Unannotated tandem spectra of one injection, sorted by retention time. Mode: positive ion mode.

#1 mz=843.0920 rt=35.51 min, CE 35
mz_values: [714.2040,755.1319]
intensity_values: [100,88]

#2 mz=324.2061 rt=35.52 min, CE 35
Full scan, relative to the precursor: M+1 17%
mz_values: [268.1298,212.1453]
intensity_values: [100,2]

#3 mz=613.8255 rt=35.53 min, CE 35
mz_values: [528.2845,590.8251,605.0456,595.0226,593.6273,537.5494,559.2912,538.1917]
intensity_values: [100,49,40,34,30,21,17,13]

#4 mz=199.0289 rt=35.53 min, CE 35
mz_values: [157.9263,181.0286,96.8781,162.8293,110.9927,82.8837,121.1005,86.0940,87.9446,113.9520,180.0282,122.8893,93.0130,170.9263,125.1657,137.9918,106.9553,97.8545]
intensity_values: [100,29,19,12,9,8,7,6,4,4,4,4,4,3,2,2,2,2]

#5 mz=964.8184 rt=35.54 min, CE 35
mz_values: [891.5708]
intensity_values: [100]

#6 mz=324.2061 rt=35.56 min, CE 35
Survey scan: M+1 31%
mz_values: [268.1442,212.1134]
intensity_values: [100,4]

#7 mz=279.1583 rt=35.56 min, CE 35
mz_values: [204.7773,166.8207,261.3115,149.1223,237.8534,219.0652,233.1053,203.1098,248.0045]
intensity_values: [100,30,23,16,10,10,4,3,3]

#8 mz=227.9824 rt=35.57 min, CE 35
mz_values: [186.9156,204.6531,70.7932,191.3262,123.1590]
intensity_values: [100,9,5,4,2]

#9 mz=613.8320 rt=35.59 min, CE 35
mz_values: [301.4231,596.0970,585.3912]
intensity_values: [100,98,62]

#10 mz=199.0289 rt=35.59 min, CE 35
mz_values: [157.9553,110.9687,96.8853,120.9948,95.0104,114.0612,162.9928,99.9353,135.1441,128.0868,184.1940,84.0414,81.0515,70.1000,122.9297,93.0411,85.8726,86.8683]
intensity_values: [100,13,13,9,9,6,5,5,4,4,3,3,3,2,2,2,2,2]

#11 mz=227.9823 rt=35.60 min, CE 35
mz_values: [186.8431,207.1505,193.1464,175.2277,121.1054,130.0937,170.9367,209.0861,181.0523,167.0573,168.0374]
intensity_values: [100,4,3,3,3,2,2,2,2,1,1]

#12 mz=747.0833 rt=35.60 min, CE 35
mz_values: [608.9238]
intensity_values: [100]

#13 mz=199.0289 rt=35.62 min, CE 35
mz_values: [157.9651,181.0878,96.9704,111.0023,107.0313,82.9820,180.0574,121.1156,81.0382,142.0824,163.0150,121.9841,124.1512,153.0262,109.0837,114.0688,71.0541,85.0155]
intensity_values: [100,19,12,11,8,7,5,5,4,4,4,4,3,3,3,3,3,3]

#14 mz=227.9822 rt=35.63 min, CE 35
mz_values: [186.8797,191.3076,171.3126]
intensity_values: [100,2,2]

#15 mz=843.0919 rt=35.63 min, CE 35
mz_values: [355.0777]
intensity_values: [100]

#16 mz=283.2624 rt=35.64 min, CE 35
mz_values: [265.2726,247.2791,241.1088,223.1771,213.2223,185.1597,241.8995,182.9814,150.8885,191.2366,135.1152,123.0256,274.1044,149.1345,94.9539,266.0664,226.8667,161.1014]
intensity_values: [100,37,23,13,12,9,9,8,6,6,5,5,5,5,4,4,4,3]

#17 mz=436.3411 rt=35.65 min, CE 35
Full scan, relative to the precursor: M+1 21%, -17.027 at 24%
mz_values: [391.1555,390.0658,172.2190,418.1078]
intensity_values: [100,16,8,7]

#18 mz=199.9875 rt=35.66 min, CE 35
mz_values: [158.9414,98.1655,140.1328]
intensity_values: [100,2,2]

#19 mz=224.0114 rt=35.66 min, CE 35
mz_values: [182.8545,207.1581,206.2168,207.9794,126.9678,167.1075,193.1410,200.9756]
intensity_values: [100,43,14,9,5,3,3,2]

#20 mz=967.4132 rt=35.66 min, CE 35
mz_values: [935.2433]
intensity_values: [100]

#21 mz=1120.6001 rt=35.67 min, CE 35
mz_values: [990.5104,989.6033]
intensity_values: [100,87]

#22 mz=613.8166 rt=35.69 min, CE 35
mz_values: [389.6367,577.8914,533.0230]
intensity_values: [100,76,57]

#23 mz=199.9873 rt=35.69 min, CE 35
mz_values: [158.8803,97.7801]
intensity_values: [100,1]

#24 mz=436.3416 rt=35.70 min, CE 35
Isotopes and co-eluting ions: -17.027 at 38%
mz_values: [391.0657,263.9278,417.2461]
intensity_values: [100,2,1]

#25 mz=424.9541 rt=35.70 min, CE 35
mz_values: [236.7884,295.4050,293.5348]
intensity_values: [100,79,44]

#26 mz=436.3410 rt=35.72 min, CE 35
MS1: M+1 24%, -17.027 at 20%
mz_values: [391.0307,395.0246,421.0713,416.9580,149.1333,417.8570,391.8418,135.9004,355.3138,367.8239]
intensity_values: [100,12,9,8,7,5,4,4,2,2]

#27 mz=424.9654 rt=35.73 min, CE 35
mz_values: [393.3629,407.0923,354.9848,291.0519,169.0451]
intensity_values: [100,97,71,44,32]

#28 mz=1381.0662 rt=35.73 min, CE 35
mz_values: [1112.8877]
intensity_values: [100]

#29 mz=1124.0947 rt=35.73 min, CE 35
mz_values: [1105.2543,992.3644,994.2816,1079.3508,831.2483]
intensity_values: [100,95,39,30,14]

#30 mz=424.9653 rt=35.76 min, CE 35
mz_values: [225.1599,383.3792,278.7638,398.8411,407.2729,368.8791,180.9921,341.1548,379.1079]
intensity_values: [100,87,67,64,64,53,44,38,34]

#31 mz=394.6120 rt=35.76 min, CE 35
mz_values: [353.3625,377.0413,375.9467,242.7844,281.1979,308.7000]
intensity_values: [100,36,22,10,8,8]

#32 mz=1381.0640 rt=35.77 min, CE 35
mz_values: [1245.9192]
intensity_values: [100]

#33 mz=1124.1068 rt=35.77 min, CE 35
mz_values: [990.7045,932.7609]
intensity_values: [100,68]

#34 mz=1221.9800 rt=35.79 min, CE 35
mz_values: [1090.0566,778.0022,889.9592,989.9877,766.2727,867.3030,878.5763,891.8671,970.4021,1091.1528,442.0807]
intensity_values: [100,56,54,53,49,31,31,10,7,7,6]

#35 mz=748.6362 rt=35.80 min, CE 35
mz_values: [693.4928,603.3881,726.9164,636.2785,709.1595,649.3246]
intensity_values: [100,62,61,20,20,15]

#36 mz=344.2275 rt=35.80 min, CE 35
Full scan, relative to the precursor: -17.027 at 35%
mz_values: [327.1669,298.7414,197.6522]
intensity_values: [100,5,3]

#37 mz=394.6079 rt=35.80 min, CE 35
mz_values: [339.1542,353.9869,350.4091,334.1345,311.3231,265.1213,366.9154,272.1931,336.0500,377.0025,293.1346,312.3845,303.3792,264.3161,359.4212]
intensity_values: [100,77,68,64,57,36,33,33,29,27,21,19,17,11,10]

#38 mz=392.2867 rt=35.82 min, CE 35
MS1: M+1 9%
mz_values: [149.0009,166.8744,279.2281,365.0542,280.0505,149.8693,361.8136,356.2657,168.0199,329.2754,121.0335,231.9399,229.0088]
intensity_values: [100,41,31,25,23,17,12,10,9,9,5,4,2]

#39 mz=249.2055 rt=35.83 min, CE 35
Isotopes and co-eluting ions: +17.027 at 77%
mz_values: [172.9977,114.9561,230.7971,175.0596,202.8786,221.0657,157.0376,159.0055,101.0611,207.0175]
intensity_values: [100,31,11,9,9,6,4,3,3,2]

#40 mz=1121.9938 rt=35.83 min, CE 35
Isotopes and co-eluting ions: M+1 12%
mz_values: [990.0073,890.2008,790.3055,679.1336,779.0107,858.0027,991.1292,546.2990,758.0751,879.0970,878.2555,554.1216,880.0679,866.2216,342.1031,646.1827,1090.1169,916.2574]
intensity_values: [100,77,23,21,18,17,15,11,11,8,7,7,6,6,4,4,4,3]

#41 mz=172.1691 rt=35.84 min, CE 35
mz_values: [130.7901,154.0741,154.9953,142.9995,148.6369,144.3778]
intensity_values: [100,29,17,16,12,4]

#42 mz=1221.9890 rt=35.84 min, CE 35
mz_values: [1090.0619,990.1163,1090.9932,878.1842,998.9648,758.4514,755.1278,472.3576,345.2798,667.1556,890.3455,978.1464,878.8518,654.0897,875.5475,646.0025,991.3140,454.0107]
intensity_values: [100,87,49,41,20,18,17,17,16,15,15,15,14,12,11,9,7,7]

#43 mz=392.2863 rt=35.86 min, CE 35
mz_values: [148.9757,366.1012,150.0286,280.2883,258.8937,349.1506,166.8959,368.2171,316.0907]
intensity_values: [100,59,58,33,30,17,15,12,11]

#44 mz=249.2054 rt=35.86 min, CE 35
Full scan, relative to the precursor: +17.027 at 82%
mz_values: [172.9780,116.9644,174.8923,231.0547,157.0542,203.0548,187.1299,205.8765,228.8872,193.1419,159.0255,220.9972,107.0855]
intensity_values: [100,10,7,4,4,3,3,3,2,2,2,1,1]

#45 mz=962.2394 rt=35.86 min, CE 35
mz_values: [671.3977,877.5231]
intensity_values: [100,61]

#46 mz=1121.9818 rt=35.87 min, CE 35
mz_values: [990.0933,890.1327,778.0099,858.2130,778.9642,877.8304,665.7563,758.1521,878.9512,766.4261,898.3933,545.9711,634.0071,1008.0662,413.0116,991.1860,891.0399,970.6456]
intensity_values: [100,47,22,15,12,11,11,10,9,6,5,4,4,3,3,3,3,3]

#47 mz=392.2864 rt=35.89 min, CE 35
mz_values: [279.2191,148.9628,280.0577,261.1939,347.2632,168.1579,261.8415]
intensity_values: [100,95,46,43,31,9,2]

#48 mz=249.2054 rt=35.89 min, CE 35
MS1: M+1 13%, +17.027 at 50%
mz_values: [173.0171,231.1356,116.9360,202.8830,175.0703,132.9341,221.2055,187.1984,204.9120,158.9721]
intensity_values: [100,19,15,9,9,6,3,2,2,1]

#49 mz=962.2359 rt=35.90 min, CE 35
mz_values: [846.0981]
intensity_values: [100]

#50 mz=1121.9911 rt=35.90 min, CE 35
mz_values: [990.1193,991.2104,778.1061,890.1002,877.9402,891.2395,1100.4683,878.6943,515.9202,789.9901,767.2356,655.2748,555.3356,766.0814,779.1790,879.3927,666.1630,646.0408]
intensity_values: [100,27,25,24,21,11,9,7,7,7,7,6,6,6,6,5,4,4]

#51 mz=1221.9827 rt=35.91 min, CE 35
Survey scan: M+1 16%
mz_values: [989.9664,1089.9686,878.0659,1091.0271,978.1841,777.8870,754.0287,890.2625,1070.2029,958.5250,1125.0974,624.2526,1070.8853,973.2961]
intensity_values: [100,86,51,38,31,21,16,11,10,9,5,4,4,2]

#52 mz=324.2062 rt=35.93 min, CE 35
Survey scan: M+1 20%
mz_values: [268.2165,212.0870]
intensity_values: [100,2]

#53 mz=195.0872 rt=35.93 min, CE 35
mz_values: [137.9506,177.1384,153.8617,133.0582,88.9349,150.9859,162.9753,138.8622,116.9222,158.8807,167.1023,152.9345]
intensity_values: [100,11,9,8,7,7,5,2,1,1,1,1]

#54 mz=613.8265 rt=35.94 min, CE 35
mz_values: [582.9409,356.1665]
intensity_values: [100,81]

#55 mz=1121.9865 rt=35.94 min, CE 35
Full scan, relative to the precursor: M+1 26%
mz_values: [990.1140,890.0406,791.0386,991.1554,770.0291,645.8458,858.2035,779.1185,778.1249,674.7708,790.0115,441.2161,796.0464,1083.3241,746.0231,878.8690,766.2852,553.2892]
intensity_values: [100,75,27,25,24,19,17,16,14,11,10,9,9,8,8,7,6,6]

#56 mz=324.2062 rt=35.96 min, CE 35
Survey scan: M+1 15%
mz_values: [268.1452,212.1880]
intensity_values: [100,2]

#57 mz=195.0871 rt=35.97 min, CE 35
mz_values: [137.9453,153.9907,151.0621,132.9160,174.2244,177.0995,88.9700]
intensity_values: [100,9,5,3,3,2,1]

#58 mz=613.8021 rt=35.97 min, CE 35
mz_values: [585.0948,596.3858,595.4564,484.4197,357.1217]
intensity_values: [100,54,24,24,23]

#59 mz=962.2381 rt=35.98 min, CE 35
mz_values: [943.8733,944.5627,934.7016]
intensity_values: [100,19,10]

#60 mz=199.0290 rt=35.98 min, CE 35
mz_values: [157.9498,120.8552,181.0417,110.9275,95.0354,97.0346,100.0070,153.0073,122.1573,171.1819,163.1882,122.8693,82.9232,156.1175,107.1135,114.0216,125.0464,92.9464]
intensity_values: [100,14,14,14,12,10,9,8,7,6,6,6,5,5,5,5,3,3]

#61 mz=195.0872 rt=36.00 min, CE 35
mz_values: [137.9658,132.9737,88.9052,167.0927,177.1037,153.8841,150.9612,109.9857,106.8479,149.0309,158.9613]
intensity_values: [100,5,4,4,4,4,3,2,2,1,1]

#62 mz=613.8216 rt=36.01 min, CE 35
mz_values: [490.0948,354.9455,552.7328,582.9913]
intensity_values: [100,56,47,39]

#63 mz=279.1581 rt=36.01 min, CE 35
mz_values: [204.8227,167.0238,149.0369,222.7756,169.0251,261.2651,258.9200,234.9539,250.9042]
intensity_values: [100,16,14,7,6,5,2,2,1]

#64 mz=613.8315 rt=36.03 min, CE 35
mz_values: [370.3583,599.6019,400.0992]
intensity_values: [100,82,43]

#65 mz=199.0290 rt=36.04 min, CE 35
mz_values: [157.9447,180.8106,83.0124,107.0455,121.0028,135.0788,69.0237,95.1302,163.0199,100.1062,122.0755,84.9487,124.8907,79.0398,96.1115,155.9789,161.0661,80.9737]
intensity_values: [100,20,16,14,9,9,7,6,6,5,5,4,3,3,3,3,2,2]

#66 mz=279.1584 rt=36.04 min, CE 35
mz_values: [204.8855,148.9117,261.2261,167.1462,238.0809,191.0784,220.9708,142.8698,248.2401]
intensity_values: [100,17,6,5,3,2,1,1,1]

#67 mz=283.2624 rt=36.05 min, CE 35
mz_values: [265.2595,247.2077,164.9074,241.2250,135.0236,149.1357,241.8496,191.0083,137.0448,97.0601,122.9162,120.8779,171.0360,213.9921,221.1442,109.0238,177.1759,184.8324]
intensity_values: [100,68,16,15,12,10,9,8,8,6,5,5,5,5,4,4,3,3]

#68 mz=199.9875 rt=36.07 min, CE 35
mz_values: [158.9402,80.9317,182.0091]
intensity_values: [100,2,1]

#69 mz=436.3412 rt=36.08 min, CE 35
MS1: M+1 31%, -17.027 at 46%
mz_values: [391.2080,355.2457,346.0308,398.2279,148.9758,257.0695]
intensity_values: [100,6,5,3,3,1]

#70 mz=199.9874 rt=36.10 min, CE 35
mz_values: [158.8823,163.8472,176.7850]
intensity_values: [100,3,1]

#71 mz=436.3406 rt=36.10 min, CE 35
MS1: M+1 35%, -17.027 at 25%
mz_values: [390.9970,239.1823,278.9511,418.2357,270.0838,395.0155,395.9130]
intensity_values: [100,8,8,4,3,1,1]

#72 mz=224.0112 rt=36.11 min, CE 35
mz_values: [182.8544,207.0270,178.9730,205.9550,193.0904,177.9366,179.9373,148.1871,205.1101,177.0776]
intensity_values: [100,46,7,7,5,2,2,1,1,1]

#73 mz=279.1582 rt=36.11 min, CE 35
mz_values: [166.9814,148.9894,219.7733,186.9297,117.0886,261.2178,147.0502,69.9519]
intensity_values: [100,48,37,22,19,18,12,11]

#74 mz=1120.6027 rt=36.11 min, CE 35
mz_values: [878.0931,990.1279,1082.7292,1102.0940]
intensity_values: [100,83,76,70]

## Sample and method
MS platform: LTQ-FT (Thermo Fisher Scientific)
Run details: blank injection
Study: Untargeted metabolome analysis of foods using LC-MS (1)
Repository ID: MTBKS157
